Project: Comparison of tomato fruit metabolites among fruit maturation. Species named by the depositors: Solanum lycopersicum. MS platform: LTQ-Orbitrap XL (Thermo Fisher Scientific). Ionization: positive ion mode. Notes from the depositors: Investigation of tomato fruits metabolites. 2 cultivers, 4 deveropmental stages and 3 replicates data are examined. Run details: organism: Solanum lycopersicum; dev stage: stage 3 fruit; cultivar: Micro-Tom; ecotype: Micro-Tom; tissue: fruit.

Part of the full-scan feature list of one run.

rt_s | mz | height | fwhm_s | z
1461 | 574.374 | 6.1e4 | 16 | 1
1463 | 709.416 | 2.6e5 | 14 | 1
1463 | 1033.522 | 1.5e5 | 10 | 1
1463 | 659.271 | 1.3e5 | 10 | 1
1463 | 1327.617 | 1.2e5 | 24 | 1
1463 | 739.426 | 1.1e5 | 12 | 1
1463 | 693.277 | 1.1e5 | 12 | 1
1463 | 540.291 | 1.0e5 | 12 | 2
1463 | 525.778 | 1.0e5 | 14 | 2
1463 | 451.123 | 9.8e4 | 14 | 1
1463 | 100.723 | 9.5e4 | 10 | -
1463 | 1062.548 | 9.4e4 | 12 | 1
1463 | 709.308 | 5.8e4 | 12 | -
1463 | 692.822 | 5.8e4 | 8 | -
1463 | 1108.554 | 5.7e4 | 14 | 1
1463 | 884.595 | 4.8e4 | 12 | 1
1463 | 755.365 | 4.6e4 | 8 | 2
1463 | 681.830 | 4.6e4 | 10 | -
1463 | 723.807 | 4.2e4 | 10 | 2
1465 | 577.373 | 3.4e5 | 12 | 1
1465 | 595.384 | 1.8e5 | 12 | 1
1465 | 692.290 | 1.5e5 | 12 | 2
1465 | 397.310 | 1.2e5 | 10 | -
1465 | 700.277 | 1.2e5 | 12 | 2
1465 | 708.286 | 7.2e4 | 12 | 2
1465 | 1345.628 | 6.6e4 | 12 | 1
1465 | 1363.156 | 6.5e4 | 8 | 1
1465 | 884.845 | 5.9e4 | 12 | -
1465 | 684.302 | 5.2e4 | 10 | 2
1465 | 703.812 | 4.2e4 | 12 | 2
1467 | 155.107 | 6.5e4 | 418 | -
1469 | 1197.590 | 8.2e4 | 18 | 1
1469 | 607.812 | 6.1e4 | 22 | 2
1469 | 1232.625 | 5.4e4 | 28 | 1
1471 | 634.395 | 3.7e5 | 10 | 1
1471 | 554.288 | 2.7e5 | 12 | 2
1471 | 1090.543 | 1.7e5 | 10 | 1
1471 | 472.342 | 5.4e4 | 12 | -
1471 | 527.287 | 5.1e4 | 19 | -
1473 | 151.097 | 4.7e4 | 179 | -
1473 | 608.415 | 4.4e4 | 10 | -
1475 | 711.432 | 1.8e5 | 24 | -
1475 | 1330.636 | 1.5e5 | 24 | -
1475 | 1365.672 | 1.4e5 | 23 | 1
1475 | 1119.726 | 1.3e5 | 173 | -
1475 | 417.336 | 4.9e4 | 24 | -
1477 | 683.846 | 3.8e5 | 8 | 2
1477 | 731.458 | 2.6e5 | 8 | 1
1477 | 900.495 | 1.7e5 | 12 | 1
1477 | 691.852 | 1.3e5 | 27 | 2
1477 | 526.785 | 1.0e5 | 14 | 1
1477 | 720.344 | 6.6e4 | 16 | 1
1477 | 1349.659 | 5.8e4 | 10 | 1
1477 | 636.313 | 4.7e4 | 10 | -
1477 | 693.297 | 4.2e4 | 34 | 2
1479 | 588.353 | 6.2e4 | 13 | 1
1479 | 1044.501 | 4.7e4 | 13 | 1
1481 | 1329.633 | 2.2e5 | 24 | -
1483 | 673.833 | 3.6e5 | 20 | 2
1483 | 638.281 | 7.9e4 | 10 | 1
1483 | 712.435 | 6.9e4 | 25 | 1
1483 | 1331.639 | 6.0e4 | 24 | 1
1483 | 1103.703 | 4.5e4 | 150 | -
1483 | 1044.538 | 4.3e4 | 9 | -
1484 | 907.287 | 6.2e4 | 11 | 1
1484 | 1122.570 | 5.3e4 | 11 | 1
1484 | 531.286 | 4.7e4 | 9 | -
1486 | 923.868 | 3.4e5 | 11 | 1
1486 | 923.617 | 2.6e5 | 12 | 2
1486 | 924.368 | 1.8e5 | 11 | 1
1486 | 923.367 | 1.6e5 | 11 | -
1486 | 570.302 | 9.8e4 | 11 | 2
1486 | 521.129 | 8.7e4 | 9 | 1
1489 | 539.301 | 1.3e5 | 10 | 2
1489 | 576.404 | 1.1e5 | 4 | -
1489 | 450.751 | 1.1e5 | 10 | 2
1489 | 525.299 | 9.2e4 | 6 | -
1489 | 534.291 | 6.5e4 | 7 | -
1489 | 538.293 | 6.3e4 | 10 | 2
1489 | 481.113 | 6.0e4 | 12 | -
1489 | 538.754 | 5.5e4 | 13 | -
1490 | 114.727 | 3.5e5 | 10 | -
1490 | 435.746 | 2.7e5 | 10 | 2
1490 | 516.772 | 1.7e5 | 10 | 2
1490 | 527.763 | 1.5e5 | 10 | 2
1490 | 259.081 | 8.0e4 | 11 | -
1490 | 543.732 | 7.7e4 | 8 | -
1490 | 758.381 | 6.1e4 | 22 | -
1492 | 738.442 | 2.0e5 | 11 | 1
1492 | 114.838 | 1.9e5 | 10 | -
1492 | 870.485 | 1.5e5 | 11 | -
1492 | 369.725 | 1.5e5 | 11 | 2
1492 | 354.720 | 8.1e4 | 10 | -
1492 | 543.228 | 5.2e4 | 7 | -
1492 | 171.102 | 4.3e4 | 181 | -
1493 | 1387.218 | 6.0e4 | 12 | -
1493 | 357.500 | 5.8e4 | 11 | -
1494 | 1090.604 | 2.0e5 | 12 | 1
1494 | 1174.419 | 1.7e5 | 10 | 1
1494 | 535.750 | 1.1e5 | 27 | -
